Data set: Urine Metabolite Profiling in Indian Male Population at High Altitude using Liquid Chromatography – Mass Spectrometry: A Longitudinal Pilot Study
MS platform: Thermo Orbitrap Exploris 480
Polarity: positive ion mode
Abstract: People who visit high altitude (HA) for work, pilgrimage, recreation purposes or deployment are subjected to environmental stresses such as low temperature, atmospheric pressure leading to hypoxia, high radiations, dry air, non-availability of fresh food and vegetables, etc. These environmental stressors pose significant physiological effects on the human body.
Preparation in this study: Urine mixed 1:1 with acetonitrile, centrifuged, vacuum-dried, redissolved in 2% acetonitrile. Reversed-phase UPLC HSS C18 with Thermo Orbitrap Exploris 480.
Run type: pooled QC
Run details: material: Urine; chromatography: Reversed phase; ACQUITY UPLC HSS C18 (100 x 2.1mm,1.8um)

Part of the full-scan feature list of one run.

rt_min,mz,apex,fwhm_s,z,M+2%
0.80,140.0683,6.5e6,4,-,-
0.80,175.1441,6.3e6,6,1,-
0.80,244.0793,6.2e6,5,-,-
0.80,277.0894,4.9e6,5,-,-
0.80,171.1492,4.0e6,4,-,-
0.80,170.0326,3.7e6,5,-,-
0.82,129.0658,2.2e7,5,-,-
0.82,106.0862,1.8e7,4,-,-
0.82,118.0611,9.5e6,5,-,-
0.82,193.1547,8.9e6,4,-,-
0.82,176.0108,8.5e6,5,-,-
0.82,154.0587,8.0e6,4,-,-
0.82,115.0864,7.9e6,4,-,-
0.82,157.0608,5.8e6,5,-,-
0.82,369.0660,5.6e6,5,-,-
0.82,478.1645,5.4e6,5,-,-
0.82,381.0795,5.2e6,5,-,-
0.82,241.1297,3.9e6,5,-,-
0.82,154.0202,3.1e6,8,-,-
0.82,271.9809,2.7e6,7,-,-
0.82,257.0744,2.4e6,7,-,-
0.84,342.1771,1.1e7,5,-,-
0.84,242.1247,6.1e6,4,-,-
0.84,231.1451,3.7e6,4,-,-
0.84,259.1400,3.6e6,5,-,-
0.84,251.1002,3.5e6,5,-,-
0.84,225.1322,3.2e6,4,-,-
0.84,225.1228,3.0e6,7,-,-
0.85,226.3705,8.2e6,10,-,-
0.85,143.0815,4.6e6,7,-,-
0.85,364.1592,3.8e6,4,-,-
0.85,357.2497,2.5e6,8,-,-
0.87,228.1225,1.5e7,5,-,-
0.87,171.0764,4.0e6,9,-,-
0.89,233.1244,2.0e7,5,-,-
0.89,212.1024,1.5e7,4,-,-
0.89,350.0572,7.5e6,4,-,-
0.89,166.0838,6.2e6,7,-,-
0.89,198.0874,4.6e6,4,-,-
0.89,366.0311,4.4e6,4,-,-
0.90,129.1022,2.1e7,3,-,-
0.90,399.1446,1.9e7,5,-,-
0.90,167.0927,1.9e7,3,-,-
0.90,120.0655,1.6e7,7,-,-
0.90,236.9981,1.6e7,5,-,-
0.90,150.0774,1.5e7,4,-,-
0.90,252.9721,1.3e7,6,-,-
0.90,189.1232,1.3e7,5,-,-
0.90,142.1226,1.1e7,4,-,-
0.90,130.0862,1.1e7,9,-,-
0.90,128.0818,7.7e6,7,-,-
0.90,161.1366,6.1e6,3,-,-
0.90,201.1598,5.4e6,4,-,-
0.90,328.0752,5.2e6,4,-,-
0.90,226.3732,5.1e6,16,-,-
0.90,177.1387,4.8e6,4,-,-
0.90,543.1322,4.2e6,5,-,-
0.90,618.2347,3.7e6,6,-,-
0.90,268.9461,3.2e6,4,-,-
0.92,213.1233,2.0e7,6,-,-
0.92,417.1981,1.6e7,4,-,-
0.92,158.0924,1.4e7,4,-,-
0.92,230.9901,1.3e7,4,-,-
0.92,247.1400,1.3e7,4,-,-
0.92,231.1703,1.2e7,4,-,-
0.92,390.1520,1.2e7,5,-,-
0.92,100.0756,1.1e7,7,-,-
0.92,265.1117,1.0e7,4,-,-
0.92,127.0502,8.2e6,4,-,-
0.92,187.0577,5.4e6,7,-,-
0.92,185.1284,4.8e6,6,-,-
0.92,185.0420,4.4e6,4,-,-
0.92,211.1053,3.9e6,4,-,-
0.92,186.1125,3.7e6,6,-,-
0.92,245.1495,3.7e6,4,-,-
0.92,144.1131,3.6e6,5,-,-
0.92,187.1077,3.5e6,7,-,-
0.92,245.1133,3.4e6,5,-,-
0.92,353.1344,3.4e6,6,-,-
0.92,349.1104,3.0e6,6,-,-
0.92,227.1377,2.9e6,5,-,-
0.92,357.2133,2.9e6,3,-,-
0.92,124.0869,2.9e6,5,-,-
0.93,169.1335,2.0e7,7,1,-
0.93,231.0975,1.7e7,4,-,-
0.93,211.0689,1.6e7,5,-,-
0.93,188.1029,1.5e7,4,-,-
0.93,156.0766,1.5e7,3,-,-
0.93,351.1585,1.4e7,11,-,-
0.93,527.1581,1.2e7,5,1,-
0.93,199.0688,1.0e7,3,-,-
0.93,161.0920,9.0e6,4,-,-
0.93,126.0913,8.6e6,5,-,-
0.93,261.1445,8.3e6,6,-,-
0.93,291.1063,7.5e6,4,-,-
0.93,115.0501,7.4e6,3,-,-
0.93,133.0607,7.1e6,3,-,-
0.93,258.0465,5.9e6,5,-,-
0.93,102.0913,4.7e6,5,-,-
0.93,368.1564,4.2e6,8,-,-
